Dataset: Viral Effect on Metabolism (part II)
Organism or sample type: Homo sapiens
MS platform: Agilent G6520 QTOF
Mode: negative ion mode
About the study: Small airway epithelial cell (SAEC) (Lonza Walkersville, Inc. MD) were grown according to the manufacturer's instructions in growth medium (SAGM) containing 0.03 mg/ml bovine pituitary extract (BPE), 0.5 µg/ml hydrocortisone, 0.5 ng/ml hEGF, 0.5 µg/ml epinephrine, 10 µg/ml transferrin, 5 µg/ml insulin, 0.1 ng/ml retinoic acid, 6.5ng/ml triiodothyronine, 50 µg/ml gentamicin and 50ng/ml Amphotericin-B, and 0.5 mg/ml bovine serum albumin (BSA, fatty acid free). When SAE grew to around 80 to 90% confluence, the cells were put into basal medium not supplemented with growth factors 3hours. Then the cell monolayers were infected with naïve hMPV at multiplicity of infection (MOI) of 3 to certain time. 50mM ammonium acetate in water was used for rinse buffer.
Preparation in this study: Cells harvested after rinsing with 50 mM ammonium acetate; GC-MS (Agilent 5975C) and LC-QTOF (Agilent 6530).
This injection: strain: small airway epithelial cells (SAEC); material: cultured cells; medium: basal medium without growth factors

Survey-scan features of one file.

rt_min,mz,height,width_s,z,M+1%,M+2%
14.44,365.229,2.0e3,29,-,-,-
14.44,351.094,1.8e3,79,-,-,-
14.44,117.001,1.2e3,19,-,-,-
14.46,174.059,3.0e3,89,-,-,-
14.46,460.301,1.8e3,29,-,-,-
14.46,174.958,1.8e3,63,-,-,-
14.46,263.103,1.5e3,34,-,-,-
14.46,445.281,1.5e3,12,-,-,-
14.46,462.277,1.3e3,8,-,-,-
14.46,603.347,1.3e3,84,-,-,-
14.48,196.995,2.6e3,80,-,-,-
14.48,192.070,1.8e3,85,-,-,-
14.48,230.994,1.8e3,15,-,-,-
14.48,624.404,1.4e3,83,-,-,-
14.48,511.272,1.4e3,10,-,-,-
14.49,472.253,1.5e3,8,-,-,-
14.51,475.299,2.3e3,85,-,-,-
14.51,513.287,1.7e3,40,-,-,-
14.51,533.262,1.2e3,6,-,-,-
14.53,530.296,1.3e3,9,-,-,-
14.54,174.955,1.6e3,8,-,-,-
14.58,156.948,1.2e3,12,-,-,-
14.59,388.990,1.4e3,9,-,-,-
14.59,305.063,1.4e3,15,-,-,-
14.59,409.979,1.3e3,11,-,-,-
14.61,372.021,3.1e3,24,1,21,-
14.61,368.013,2.7e3,21,-,-,-
14.61,335.067,1.3e3,31,-,-,-
14.61,294.072,1.3e3,16,-,-,-
14.63,351.045,2.3e3,22,-,-,-
14.64,680.106,1.4e3,16,1,53,-
14.64,255.077,1.4e3,9,-,-,-
14.66,711.052,3.8e3,15,1,28,31
14.66,153.067,2.5e3,13,-,-,-
14.66,242.079,2.1e3,16,-,-,-
14.66,184.109,1.9e3,13,-,-,-
14.66,733.034,1.6e3,16,1,38,37
14.66,289.070,1.5e3,15,-,-,-
14.66,331.062,1.4e3,12,-,-,-
14.68,689.069,3.8e3,14,1,30,33
14.68,1002.162,3.5e3,11,1,40,32
14.68,964.206,3.0e3,11,1,34,35
14.68,238.082,2.9e3,18,-,-,-
14.68,403.971,2.7e3,22,-,-,-
14.68,199.074,1.9e3,13,-,-,-
14.68,982.165,1.9e3,11,-,-,-
14.68,996.148,1.8e3,10,1,41,38
14.68,185.058,1.7e3,16,-,-,-
14.69,679.103,4.2e3,15,-,-,-
14.69,210.088,4.1e3,15,-,-,-
14.69,613.158,3.9e3,12,1,30,22
14.69,145.062,3.1e3,15,-,-,-
14.69,197.055,2.6e3,17,-,-,-
14.69,141.066,2.5e3,9,-,-,-
14.69,146.046,2.3e3,18,-,-,-
14.69,717.060,2.1e3,17,-,-,-
14.69,1018.135,2.1e3,10,1,38,36
14.69,986.190,2.1e3,11,1,44,-
14.69,262.084,2.0e3,11,-,-,-
14.69,127.052,1.9e3,16,-,-,-
14.69,310.073,1.7e3,14,-,-,-
14.69,430.972,1.7e3,57,-,-,-
14.69,304.055,1.4e3,20,-,-,-
14.71,155.083,2.7e3,14,-,-,-
14.71,179.046,2.5e3,15,-,-,-
14.71,181.061,2.2e3,13,-,-,-
14.71,274.079,1.7e3,7,-,-,-
14.71,1024.145,1.5e3,12,-,-,-
14.71,352.037,1.5e3,12,-,-,-
14.71,230.988,1.3e3,7,-,-,-
14.73,167.045,2.3e3,14,-,-,-
14.73,216.099,1.5e3,11,-,-,-
14.74,198.088,2.0e3,15,-,-,-
14.76,181.060,1.9e3,13,-,-,-
14.76,281.249,1.6e3,53,-,-,-
14.76,410.048,1.4e3,14,-,-,-
14.79,423.276,1.3e3,39,-,-,-
14.83,409.979,1.3e3,14,-,-,-
14.86,199.170,1.2e3,81,-,-,-
14.86,502.253,1.2e3,33,-,-,-
14.88,143.107,1.8e3,38,-,-,-
14.88,488.280,1.8e3,18,-,-,-
14.89,503.278,1.7e3,32,-,-,-
14.89,406.249,1.5e3,21,-,-,-
14.91,262.078,2.0e3,33,-,-,-
14.93,517.286,1.7e3,11,-,-,-
14.93,529.281,1.6e3,41,-,-,-
14.94,380.976,2.1e3,34,-,-,-
14.94,488.965,2.0e3,26,-,-,-
14.94,530.301,1.3e3,24,-,-,-
14.96,487.281,3.5e3,44,-,-,-
14.96,474.276,1.6e3,14,-,-,-
14.96,497.275,1.5e3,44,-,-,-
14.96,797.397,1.3e3,11,-,-,-
14.98,206.073,1.8e3,10,-,-,-
14.98,513.287,1.5e3,23,-,-,-
14.98,485.261,1.3e3,16,-,-,-
14.99,463.289,2.5e3,60,-,-,-
14.99,379.092,2.3e3,35,-,-,-
14.99,472.252,1.6e3,25,-,-,-
14.99,516.294,1.6e3,7,-,-,-
14.99,385.031,1.5e3,7,-,-,-
15.01,635.359,1.5e3,42,-,-,-
15.03,202.060,2.9e3,7,-,-,-
15.03,391.246,2.0e3,16,-,-,-
15.03,339.032,1.4e3,21,-,-,-
15.04,488.286,1.9e3,17,-,-,-
15.04,471.265,1.8e3,40,-,-,-
15.06,438.964,2.3e3,38,-,-,-
15.06,418.254,2.0e3,15,-,-,-
15.06,499.277,1.5e3,33,-,-,-
15.06,156.951,1.3e3,12,-,-,-
15.08,202.055,3.3e3,29,-,-,-
15.08,582.369,3.1e3,441,-,-,-
15.08,130.996,1.4e3,8,-,-,-
15.08,462.285,1.3e3,17,-,-,-
15.09,445.274,1.6e3,20,-,-,-
15.09,495.272,1.3e3,38,-,-,-
15.09,625.396,1.2e3,63,-,-,-
15.11,474.276,1.9e3,20,-,-,-
15.11,330.982,1.9e3,6,-,-,-
15.11,280.984,1.8e3,73,-,-,-
15.11,444.246,1.4e3,48,-,-,-
15.11,621.356,1.3e3,103,-,-,-
15.13,388.971,2.4e3,32,-,-,-
15.13,472.257,1.5e3,38,-,-,-
15.14,260.107,2.5e3,10,-,-,-
15.14,325.021,2.1e3,38,-,-,-
15.14,513.278,1.5e3,15,-,-,-
15.16,196.995,2.8e3,46,-,-,-
15.16,230.989,1.7e3,7,-,-,-
15.16,286.105,1.3e3,8,-,-,-
15.16,485.261,1.3e3,12,-,-,-
15.18,188.940,3.8e3,59,-,-,-
15.18,365.230,2.1e3,31,-,-,-
15.18,339.031,1.6e3,24,-,-,-
15.18,195.037,1.5e3,19,-,-,-
15.18,624.405,1.4e3,51,-,-,-
15.18,360.066,1.4e3,11,-,-,-
15.18,430.244,1.3e3,41,-,-,-
15.19,232.924,3.0e3,81,-,-,-
15.19,417.268,2.5e3,38,-,-,-
15.19,490.295,1.5e3,8,-,-,-
15.19,245.110,1.3e3,4,-,-,-
15.21,489.282,3.2e3,64,-,-,-
15.21,418.251,1.7e3,34,-,-,-
15.21,286.049,1.3e3,34,-,-,-
15.23,253.070,2.5e3,66,-,-,-
15.23,271.024,2.4e3,42,-,-,-
15.23,275.106,2.3e3,53,-,-,-
15.23,274.055,2.1e3,41,-,-,-
15.23,345.087,1.6e3,18,-,-,-
15.23,583.349,1.5e3,30,-,-,-
15.23,445.282,1.5e3,8,-,-,-
15.23,540.312,1.3e3,43,-,-,-
15.23,269.043,1.2e3,34,-,-,-
15.23,338.971,1.2e3,20,-,-,-
15.23,516.294,1.2e3,26,-,-,-
15.24,132.998,2.3e3,26,-,-,-
15.24,231.097,1.8e3,6,-,-,-
15.24,271.081,1.8e3,36,-,-,-
15.26,609.354,1.9e3,125,-,-,-
15.26,205.056,1.9e3,12,-,-,-
15.26,351.091,1.7e3,47,-,-,-
15.26,460.305,1.7e3,29,-,-,-
15.26,388.134,1.4e3,13,-,-,-
15.28,351.013,3.4e3,12,-,-,-
15.28,366.988,1.8e3,13,-,-,-
15.28,235.182,1.6e3,37,-,-,-
15.28,334.143,1.5e3,28,-,-,-
15.28,477.323,1.3e3,48,-,-,-
15.29,237.091,2.6e3,18,-,-,-
15.29,171.137,1.8e3,11,-,-,-
15.29,430.249,1.3e3,11,-,-,-
15.29,307.015,1.2e3,10,-,-,-
15.31,330.036,1.6e3,12,-,-,-
15.31,262.075,1.5e3,20,-,-,-
15.31,203.066,1.3e3,15,-,-,-
15.33,261.126,1.5e3,30,-,-,-
15.33,404.231,1.5e3,62,-,-,-
15.34,288.973,1.4e3,23,-,-,-
15.34,457.283,1.2e3,14,-,-,-
15.36,144.067,2.7e3,8,-,-,-
15.36,78.959,2.0e3,11,-,-,-
15.36,96.970,1.6e3,10,-,-,-
15.36,263.105,1.5e3,37,-,-,-
15.36,170.045,1.4e3,9,-,-,-
15.36,419.261,1.3e3,24,-,-,-
15.38,205.061,2.6e3,12,-,-,-
15.38,209.069,2.5e3,371,-,-,-
15.38,128.035,2.1e3,11,-,-,-
15.38,120.982,1.3e3,11,-,-,-
15.39,218.068,3.4e3,10,-,-,-
15.39,253.073,2.2e3,6,-,-,-
15.39,247.988,1.9e3,10,-,-,-
15.39,365.233,1.9e3,21,-,-,-
15.39,156.950,1.8e3,23,-,-,-
15.41,391.247,1.9e3,49,-,-,-
15.41,330.989,1.5e3,6,-,-,-
15.41,337.232,1.3e3,71,-,-,-
15.41,470.253,1.3e3,11,-,-,-
15.41,261.127,1.3e3,15,-,-,-
15.41,325.172,1.2e3,15,-,-,-
15.43,344.019,2.9e3,7,-,-,-
15.43,130.052,1.7e3,10,-,-,-
15.43,297.202,1.7e3,44,-,-,-
15.43,304.171,1.6e3,10,-,-,-
15.43,288.977,1.3e3,20,-,-,-
15.43,471.269,1.3e3,16,-,-,-
15.44,191.056,1.8e3,11,-,-,-
15.44,475.298,1.7e3,127,-,-,-
15.44,375.180,1.6e3,67,-,-,-
15.44,381.098,1.4e3,11,-,-,-
15.44,592.329,1.2e3,37,-,-,-
15.46,211.057,1.5e3,16,-,-,-
15.46,350.039,1.5e3,25,-,-,-
15.46,192.069,1.4e3,79,-,-,-
15.46,381.180,1.3e3,41,-,-,-
15.48,474.281,1.5e3,51,-,-,-
15.48,603.346,1.3e3,74,-,-,-
15.49,129.020,3.9e3,9,-,-,-
15.49,173.085,1.9e3,14,-,-,-
15.49,329.037,1.7e3,23,-,-,-
15.49,210.915,1.6e3,61,-,-,-
15.49,145.049,1.6e3,13,-,-,-
15.51,635.124,1.6e3,9,-,-,-
15.53,635.119,1.9e3,12,-,-,-
15.53,176.982,1.8e3,61,-,-,-
15.54,300.048,1.7e3,14,-,-,-
15.54,215.038,1.4e3,57,-,-,-
15.56,187.098,2.4e3,14,-,-,-
15.56,365.228,2.0e3,11,-,-,-
15.58,117.018,4.2e3,10,-,-,-
15.58,236.989,2.3e3,8,-,-,-
15.58,194.983,1.2e3,18,-,-,-
15.59,136.984,1.6e3,11,-,-,-
15.59,423.275,1.4e3,53,-,-,-
15.61,152.046,3.5e3,8,-,-,-
15.63,354.052,2.1e3,17,-,-,-
15.63,253.217,1.8e3,58,-,-,-
15.63,487.276,1.6e3,10,-,-,-
15.63,536.064,1.3e3,8,-,-,-
15.64,190.018,3.0e3,11,1,22,-
15.64,212.000,1.9e3,10,-,-,-
15.66,68.051,2.2e3,9,-,-,-
15.66,983.997,1.6e3,144,-,-,-
15.68,237.090,2.0e3,9,-,-,-
15.68,253.073,1.9e3,11,-,-,-
15.68,281.248,1.5e3,92,-,-,-
15.73,302.533,3.5e3,13,2,28,-
15.73,418.258,1.4e3,10,-,-,-
15.73,156.958,1.4e3,10,-,-,-
15.73,347.213,1.4e3,13,-,-,-
15.73,180.993,1.4e3,60,-,-,-
15.73,445.290,1.3e3,16,-,-,-
15.73,330.982,1.2e3,15,-,-,-
15.74,666.010,2.6e3,11,1,28,-
15.74,563.066,1.6e3,13,-,-,-
15.74,192.987,1.4e3,13,-,-,-
15.74,517.285,1.2e3,24,-,-,-
15.76,650.037,2.5e3,11,1,36,-
15.76,514.296,1.5e3,18,-,-,-
15.78,265.144,3.6e3,20,-,-,-
15.78,319.044,2.6e3,7,-,-,-
15.78,237.092,1.7e3,26,-,-,-
15.78,565.320,1.4e3,33,-,-,-
15.79,263.038,2.3e3,167,-,-,-
15.79,583.343,1.5e3,6,-,-,-
15.79,205.056,1.4e3,10,-,-,-
15.79,291.099,1.2e3,23,-,-,-
15.79,378.098,1.2e3,16,-,-,-
15.81,138.979,2.9e3,21,-,-,-
15.81,267.047,1.4e3,6,-,-,-
15.81,160.962,1.3e3,15,-,-,-
15.83,264.040,3.5e3,12,-,-,-
15.83,193.984,2.6e3,10,-,-,-
15.83,525.072,1.6e3,10,-,-,-
15.83,287.027,1.6e3,17,-,-,-
15.83,162.969,1.3e3,12,-,-,-
15.83,280.992,1.3e3,14,-,-,-
15.84,78.960,2.2e3,13,-,-,-
15.84,531.092,1.9e3,10,-,-,-
15.84,784.148,1.8e3,12,1,36,-
15.84,271.084,1.5e3,18,-,-,-
15.86,535.036,3.3e3,11,-,-,-
15.86,101.025,1.4e3,16,-,-,-
15.86,198.998,1.3e3,10,-,-,-
15.88,171.066,2.2e3,11,-,-,-
15.88,363.007,1.8e3,7,-,-,-
15.88,522.041,1.7e3,9,-,-,-
15.88,384.989,1.7e3,9,-,-,-
15.88,356.990,1.6e3,8,-,-,-
15.88,205.053,1.3e3,41,-,-,-
15.91,624.984,2.9e3,13,-,-,-
15.91,282.020,2.4e3,9,-,-,-
15.93,134.917,3.2e3,9,-,-,-
15.93,609.011,2.9e3,13,-,-,-
15.93,270.938,1.2e3,14,-,-,-
15.94,288.952,1.6e3,13,-,-,-
15.94,176.933,1.5e3,17,-,-,-
15.94,665.120,1.3e3,12,-,-,-
15.96,344.031,1.5e3,33,-,-,-
15.96,199.170,1.3e3,34,-,-,-
15.96,325.020,1.3e3,28,-,-,-
15.98,447.061,3.7e3,10,1,20,-
15.98,253.216,1.5e3,11,-,-,-
15.98,418.252,1.4e3,47,-,-,-
15.98,271.081,1.3e3,10,-,-,-
15.98,198.953,1.2e3,13,-,-,-
15.99,514.300,1.3e3,14,-,-,-
16.01,463.034,1.9e3,10,-,-,-
16.01,583.352,1.4e3,11,-,-,-
16.01,515.286,1.3e3,33,-,-,-
16.01,330.988,1.3e3,14,-,-,-
16.01,230.996,1.3e3,17,-,-,-
16.03,463.291,2.1e3,32,-,-,-
16.03,253.071,2.1e3,29,-,-,-
16.03,304.170,1.7e3,40,-,-,-
16.04,156.954,1.6e3,10,-,-,-
16.04,210.914,1.5e3,31,-,-,-
16.04,271.024,1.4e3,18,-,-,-
16.06,194.942,2.4e3,7,-,-,-
16.06,431.269,1.2e3,15,-,-,-
16.08,133.008,2.3e3,6,-,-,-
16.08,258.922,2.3e3,101,-,-,-
16.08,417.270,1.2e3,31,-,-,-
16.09,275.101,1.7e3,12,-,-,-
16.09,477.324,1.3e3,15,-,-,-
16.09,409.279,1.3e3,64,-,-,-
16.11,404.233,1.2e3,32,-,-,-
16.13,423.273,1.4e3,37,1,40,-
16.14,271.083,1.4e3,27,-,-,-
16.16,365.231,2.1e3,67,-,-,-
16.18,134.047,2.0e3,12,-,-,-
16.18,345.009,1.4e3,16,-,-,-
16.18,390.017,1.3e3,10,-,-,-
16.18,424.031,1.2e3,8,-,-,-
16.19,693.117,1.7e3,8,1,32,-
16.21,338.066,1.6e3,12,-,-,-
16.21,405.998,1.4e3,13,-,-,-
16.21,230.992,1.2e3,9,-,-,-
16.23,133.001,1.5e3,11,-,-,-
16.23,210.995,1.2e3,9,-,-,-
16.24,534.064,2.0e3,8,-,-,-
16.24,253.074,1.9e3,23,-,-,-
16.24,512.081,1.6e3,12,1,32,-
16.26,308.940,1.4e3,11,-,-,-
16.26,176.930,1.2e3,29,-,-,-
16.29,143.012,4.1e3,14,1,10,-
16.29,226.994,2.1e3,14,-,-,-
16.31,242.968,2.5e3,14,-,-,-
16.38,375.179,1.5e3,38,-,-,-
16.39,381.188,1.2e3,12,-,-,-
16.41,474.284,1.3e3,29,-,-,-
16.43,415.275,1.2e3,26,-,-,-
16.48,449.289,4.3e3,489,-,-,-
16.48,130.993,1.3e3,46,-,-,-
16.48,215.036,1.3e3,110,-,-,-
16.49,275.106,1.5e3,56,-,-,-
16.49,418.250,1.4e3,27,-,-,-
16.49,445.289,1.3e3,16,-,-,-
16.51,156.950,1.5e3,15,-,-,-
16.51,626.045,1.4e3,11,-,-,-
16.51,419.271,1.4e3,24,-,-,-
16.51,417.272,1.3e3,16,-,-,-
16.54,583.351,1.7e3,27,-,-,-
16.54,477.333,1.3e3,5,-,-,-
16.56,460.311,1.4e3,9,-,-,-
16.58,291.098,1.2e3,28,-,-,-
16.59,591.335,1.5e3,87,1,61,-
16.64,156.949,1.7e3,17,-,-,-
16.64,255.022,1.5e3,9,-,-,-
16.66,291.032,2.2e3,22,-,-,-
16.68,78.960,3.4e3,16,-,-,-
16.69,531.273,2.1e3,21,-,-,-
16.69,505.258,1.6e3,10,1,48,-
16.69,134.928,1.2e3,16,-,-,-
16.71,118.953,2.1e3,18,-,-,-
16.71,216.928,1.5e3,9,-,-,-
16.71,565.322,1.4e3,63,-,-,-
16.71,196.929,1.3e3,26,-,-,-
16.73,176.935,1.6e3,20,-,-,-
16.73,230.992,1.4e3,8,-,-,-
16.73,96.970,1.4e3,12,-,-,-
16.74,181.009,1.9e3,6,-,-,-
16.74,295.000,1.8e3,22,-,-,-
16.76,234.913,1.5e3,18,-,-,-
16.76,272.088,1.4e3,19,-,-,-
16.78,196.994,1.6e3,21,-,-,-
16.78,419.272,1.3e3,12,-,-,-
16.78,431.269,1.2e3,23,-,-,-
16.81,671.081,2.3e3,10,1,31,-
16.81,339.038,1.6e3,12,-,-,-
16.83,176.931,1.3e3,17,-,-,-
16.84,317.058,3.5e3,11,-,-,-
16.84,655.107,2.6e3,12,1,25,-
16.86,210.916,1.4e3,9,-,-,-
16.86,409.278,1.3e3,54,-,-,-
16.88,194.940,3.0e3,133,-,-,-
16.94,474.284,1.5e3,11,-,-,-
